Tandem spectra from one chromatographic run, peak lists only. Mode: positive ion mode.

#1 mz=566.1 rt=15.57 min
281.6	295
282.6	978
283.6	192
299.6	303
300.6	71
309.6	283
310.6	999
311.6	212
327.7	293
328.7	78
566.1	432

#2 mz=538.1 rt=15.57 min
281.6	308
282.6	999
283.6	204
299.6	296
300.6	68
538.1	319

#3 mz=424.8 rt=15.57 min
89.1	581
133.2	554
151.2	48
177.3	91
195.3	108
239.4	999
240.4	87
407.7	76

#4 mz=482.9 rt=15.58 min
89.1	636
130.2	65
133.2	480
173.5	94
177.3	146
195.3	45
239.4	43
283.5	999
284.5	116
465.8	47
482.9	68

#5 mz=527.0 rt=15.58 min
89.1	691
133.2	616
134.2	46
177.3	192
283.5	41
327.5	999
328.5	214
509.9	60
527.0	152

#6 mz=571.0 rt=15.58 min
89.1	734
130.2	86
133.2	810
134.2	49
173.5	89
173.5	81
177.3	263
327.5	41
371.6	999
372.6	243
571.0	287

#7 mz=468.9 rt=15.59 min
89.1	652
133.2	514
173.5	129
177.3	162
239.4	105
283.5	999
284.5	120
451.8	85

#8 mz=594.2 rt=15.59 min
309.6	291
310.6	999
311.6	220
327.7	318
328.7	65
594.2	322

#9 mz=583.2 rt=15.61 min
74.3	48
77.6	50
81.6	49
93.1	56
93.2	47
96.2	54
111.0	52
135.5	48
157.5	59
170.8	46
173.5	172
173.5	228
207.1	56
274.1	51
281.6	369
282.6	999
283.6	158
299.6	334
300.6	82
538.1	488
539.1	346

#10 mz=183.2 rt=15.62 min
60.0	206
114.1	145
119.1	383
132.1	51
142.1	999
155.1	134
173.5	85
183.2	59

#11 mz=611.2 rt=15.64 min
173.5	61
173.5	111
281.6	102
282.6	351
282.6	101
283.6	277
299.6	171
300.6	150
309.6	182
310.6	305
310.6	138
311.6	369
312.6	44
327.7	142
328.7	165
566.1	60
567.1	999
568.1	243

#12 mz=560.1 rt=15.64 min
73.4	222
73.6	186
173.5	463
173.5	999
180.8	210
189.5	189
191.6	188
255.5	299
283.5	432
287.0	186
407.3	244

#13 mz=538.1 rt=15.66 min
281.6	320
282.6	999
283.6	209
299.6	323
300.6	83
538.1	276

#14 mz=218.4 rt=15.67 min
57.1	57
66.5	11
70.1	84
71.1	9
71.2	24
73.1	9
83.0	13
88.2	141
102.0	11
102.2	28
104.3	11
106.2	74
173.5	21
198.8	11
200.4	107
218.3	24
218.4	999

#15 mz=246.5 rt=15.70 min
54.1	508
54.6	433
55.8	492
57.8	448
62.0	486
73.1	480
77.4	523
78.1	507
85.7	512
88.2	999
88.8	468
89.2	514
99.2	463
127.3	563
145.0	468
146.8	502
146.8	753
146.9	770
173.5	964
176.3	504
229.5	765
241.4	475

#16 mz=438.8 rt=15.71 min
89.1	509
133.2	417
151.2	50
177.3	83
195.3	47
239.4	999
240.4	75
357.5	83
421.8	54

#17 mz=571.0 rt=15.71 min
87.1	41
89.1	999
90.2	43
130.2	42
133.2	757
134.2	69
173.5	58
173.5	154
177.3	308
221.4	61
283.5	54
371.6	959
372.6	216
554.0	43
571.0	231

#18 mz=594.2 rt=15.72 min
309.6	350
310.6	999
311.6	200
327.7	316
328.7	77
594.2	402

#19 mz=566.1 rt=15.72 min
281.6	342
282.6	999
283.6	204
299.6	403
300.6	83
309.6	354
310.6	999
311.6	235
327.7	367
328.7	104
566.1	622

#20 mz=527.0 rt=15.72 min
89.1	867
133.2	787
134.2	67
173.5	62
177.3	228
239.4	42
283.5	71
327.5	999
328.5	253
509.9	57
510.9	42
527.0	160

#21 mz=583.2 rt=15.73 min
89.1	477
130.1	40
130.2	49
133.2	417
173.5	138
177.3	149
197.4	43
221.4	43
281.6	129
282.6	334
282.6	142
283.5	55
283.6	430
299.6	136
300.6	154
327.5	46
371.6	999
539.1	642
540.1	191
568.0	46

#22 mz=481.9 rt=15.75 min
89.1	658
133.2	524
173.5	84
177.3	161
225.5	49
226.4	194
239.4	50
243.5	48
281.6	51
282.6	167
283.5	999
441.7	64
465.8	73
482.0	74

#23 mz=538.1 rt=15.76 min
281.6	310
282.6	999
283.6	217
299.6	312
300.6	79
538.1	279

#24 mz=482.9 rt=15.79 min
89.1	743
133.2	482
177.3	130
226.4	43
239.4	42
282.6	43
283.5	999
283.6	55
284.5	153
441.7	52
465.8	65
482.9	47
483.0	44

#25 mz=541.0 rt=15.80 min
89.1	748
133.2	773
134.2	84
146.8	43
146.9	44
177.3	200
281.6	62
282.6	155
282.6	181
283.6	357
283.6	158
284.6	426
285.6	202
300.6	223
301.6	155
302.6	98
327.5	999
328.5	226
523.9	48
541.0	178
541.1	604

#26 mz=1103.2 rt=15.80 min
115.0	44
118.3	48
118.4	47
118.9	47
119.0	48
159.7	57
167.6	62
173.4	59
173.5	150
173.5	544
213.9	80
230.4	62
281.6	307
282.6	999
282.6	142
283.6	333
299.6	483
300.6	100
308.0	70
309.6	183
310.6	357
327.7	95
403.8	78
538.1	374
539.1	321
566.1	429
567.1	344
612.5	82
792.0	74

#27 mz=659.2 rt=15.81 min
87.1	95
89.1	999
105.2	56
133.2	856
134.2	60
156.1	50
173.5	508
177.3	255
198.4	51
221.4	54
280.4	53
382.1	59
448.6	49
459.7	845
459.8	68
460.7	234
659.2	410

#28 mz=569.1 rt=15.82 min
173.5	236
281.6	348
282.6	999
283.6	194
284.6	68
299.6	460
300.6	135
311.6	65
312.6	71
538.1	606
539.1	320
569.1	134

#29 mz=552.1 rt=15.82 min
146.8	56
146.9	44
173.5	49
282.6	831
283.6	173
295.6	999
296.6	737
296.6	258
297.6	178
313.6	602
314.6	158
507.0	55
552.1	43
552.1	486
552.2	168

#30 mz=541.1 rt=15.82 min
89.1	956
130.2	85
133.2	982
173.5	122
173.5	213
177.3	199
282.6	141
282.6	143
283.6	381
283.6	111
284.6	492
285.6	211
300.6	112
301.6	143
327.5	999
328.5	145
523.9	41
541.0	142
541.1	290

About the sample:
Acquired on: Orbitrap ID-X
Method: Orbitrap ID-X, positive mode, MS2
Run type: blank
Data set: DOM Interlab-LCMS 2021 - lab13
Tags: DOM, Interlab study
Accession: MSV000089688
